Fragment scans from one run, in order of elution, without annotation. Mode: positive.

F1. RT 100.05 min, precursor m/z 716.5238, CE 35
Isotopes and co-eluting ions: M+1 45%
- LARGE: 577.5377 576.5289
- MEDIUM: 575.5751

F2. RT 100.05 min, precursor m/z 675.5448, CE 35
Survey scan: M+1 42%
- LARGE: 659.6383 658.4561 589.5282
- MEDIUM: 449.3624 617.5533 421.4490 603.6608 505.2366
- SMALL: 599.9938 469.7237 533.3310 522.2482

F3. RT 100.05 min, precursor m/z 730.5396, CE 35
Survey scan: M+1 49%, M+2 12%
- LARGE: 589.5796
- SMALL: 575.5702

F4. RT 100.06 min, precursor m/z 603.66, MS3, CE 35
- LARGE: 265.3067 339.3487 263.2219 529.4363
- MEDIUM: 286.2451 307.2156 191.4256 192.9869 320.5044 322.4774 246.2390 318.9716 244.8781 429.7293

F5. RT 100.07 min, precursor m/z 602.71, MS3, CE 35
- LARGE: 529.5590 266.2280 319.2518 320.1544 267.1619 339.3569 411.2703 264.1392 344.3835
- MEDIUM: 263.3467 321.0930 264.9682 340.5155

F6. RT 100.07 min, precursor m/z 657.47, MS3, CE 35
- LARGE: 598.4480 474.5624
- MEDIUM: 250.3312 183.9520
- SMALL: 546.8853 605.8907

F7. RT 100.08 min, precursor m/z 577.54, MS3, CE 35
- LARGE: 320.4827 240.2848 263.1956 246.2455 264.2256 502.5602 238.9898 237.2286 503.5764 321.3302 175.1973 484.4739 319.4394 176.1569

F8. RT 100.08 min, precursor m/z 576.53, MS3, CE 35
- LARGE: 264.3011 502.7009 319.3000 240.0413 263.3114 320.3403 314.4787 199.1920 239.2762 238.5922
- MEDIUM: 237.5858 388.5862 520.4448 189.3653

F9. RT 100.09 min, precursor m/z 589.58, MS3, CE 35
- LARGE: 263.2638 253.1192 515.7488 225.1426 235.0364
- MEDIUM: 199.2747 487.4586 233.2581 327.5416 193.1700 245.2542 175.1873 319.5036 283.1013

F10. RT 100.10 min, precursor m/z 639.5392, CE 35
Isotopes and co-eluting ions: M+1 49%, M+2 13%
- LARGE: 467.4800 485.1584 411.4071
- MEDIUM: 429.0707 484.4850
- SMALL: 439.4660

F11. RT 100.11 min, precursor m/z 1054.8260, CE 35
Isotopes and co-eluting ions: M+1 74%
- LARGE: 601.6045

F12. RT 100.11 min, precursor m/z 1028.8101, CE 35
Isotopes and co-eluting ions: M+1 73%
- LARGE: 575.5084

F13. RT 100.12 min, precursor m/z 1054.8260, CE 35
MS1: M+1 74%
- LARGE: 601.5140 602.5538

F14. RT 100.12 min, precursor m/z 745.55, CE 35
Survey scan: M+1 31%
- LARGE: 604.6009
- MEDIUM: 603.1868
- SMALL: 602.1367

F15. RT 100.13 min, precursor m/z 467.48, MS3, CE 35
- LARGE: 451.5553 215.1280 232.9431 295.2774
- MEDIUM: 155.0198 313.0719
- SMALL: 255.9549 169.0460

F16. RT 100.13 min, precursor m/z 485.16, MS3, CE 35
- LARGE: 467.7643
- MEDIUM: 342.2930 429.1966 351.1803

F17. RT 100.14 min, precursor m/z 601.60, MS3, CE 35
- LARGE: 265.3447 319.6161 321.2315
- MEDIUM: 247.3380 223.1497 202.9944 509.5424 279.0144 368.7327 263.1299 429.6323 527.8835
- SMALL: 199.1824

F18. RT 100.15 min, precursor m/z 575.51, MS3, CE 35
- LARGE: 263.3423 189.1963 175.2474 431.4778 245.4994 238.8825
- MEDIUM: 411.3715 501.6616 221.3723

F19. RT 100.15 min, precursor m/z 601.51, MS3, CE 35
- LARGE: 263.3031 265.2111 249.5366 546.0072 335.6011 527.6469 219.1914 321.6288
- MEDIUM: 247.0701 235.2414 301.5217 175.2163 189.3049

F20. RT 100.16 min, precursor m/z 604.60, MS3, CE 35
- LARGE: 265.4772 296.1382 266.3620 340.3107 272.0718 322.5164 321.5004 264.6871
- MEDIUM: 529.7681 339.3134 323.3479 267.3221 303.4639 187.1432

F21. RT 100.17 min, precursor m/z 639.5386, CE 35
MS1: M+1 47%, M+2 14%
- LARGE: 467.5615 411.4354 485.0663
- MEDIUM: 429.0903

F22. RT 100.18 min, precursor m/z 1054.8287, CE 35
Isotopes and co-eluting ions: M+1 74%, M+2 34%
- LARGE: 601.6040

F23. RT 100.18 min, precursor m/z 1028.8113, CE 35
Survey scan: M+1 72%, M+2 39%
- LARGE: 575.5563

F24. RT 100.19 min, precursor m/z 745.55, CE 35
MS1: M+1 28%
- LARGE: 604.6541
- MEDIUM: 603.6459 602.5935

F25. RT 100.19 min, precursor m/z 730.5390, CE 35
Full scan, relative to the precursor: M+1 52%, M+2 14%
- LARGE: 589.5191 590.5576
- MEDIUM: 575.5246

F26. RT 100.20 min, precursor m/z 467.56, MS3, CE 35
- LARGE: 451.4433 215.1796
- MEDIUM: 295.1583 313.2551 233.0827 154.9703
- SMALL: 283.2567

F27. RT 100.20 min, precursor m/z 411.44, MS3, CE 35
- LARGE: 395.4916
- MEDIUM: 177.0210 159.1095 295.1642 313.2338 196.9777 243.2076 354.1225 279.6192 273.1835 290.9470
- SMALL: 396.0925 330.7215

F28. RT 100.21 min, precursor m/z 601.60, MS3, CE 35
- LARGE: 265.2469 319.4283 509.6907 261.4499
- MEDIUM: 321.3696 186.8741 177.0569 545.4157 527.8165

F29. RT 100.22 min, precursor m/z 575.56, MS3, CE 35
- LARGE: 184.8714 239.5343 483.3669 265.3649 301.5228 194.0110 263.4230 175.2795 297.2201 220.9388 319.3823 235.3246

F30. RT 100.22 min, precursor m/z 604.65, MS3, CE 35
- LARGE: 266.2999 265.2772 340.2607 322.2949 321.4830 334.1085
- MEDIUM: 529.6696 339.3340 512.6136 247.3478 394.6046 303.4908 568.7380 530.7657

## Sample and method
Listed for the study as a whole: food metagenome, blank sample
MS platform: LTQ-FT (Thermo Fisher Scientific)
Run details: food: Cheeses (processed); organism: food metagenome
Title: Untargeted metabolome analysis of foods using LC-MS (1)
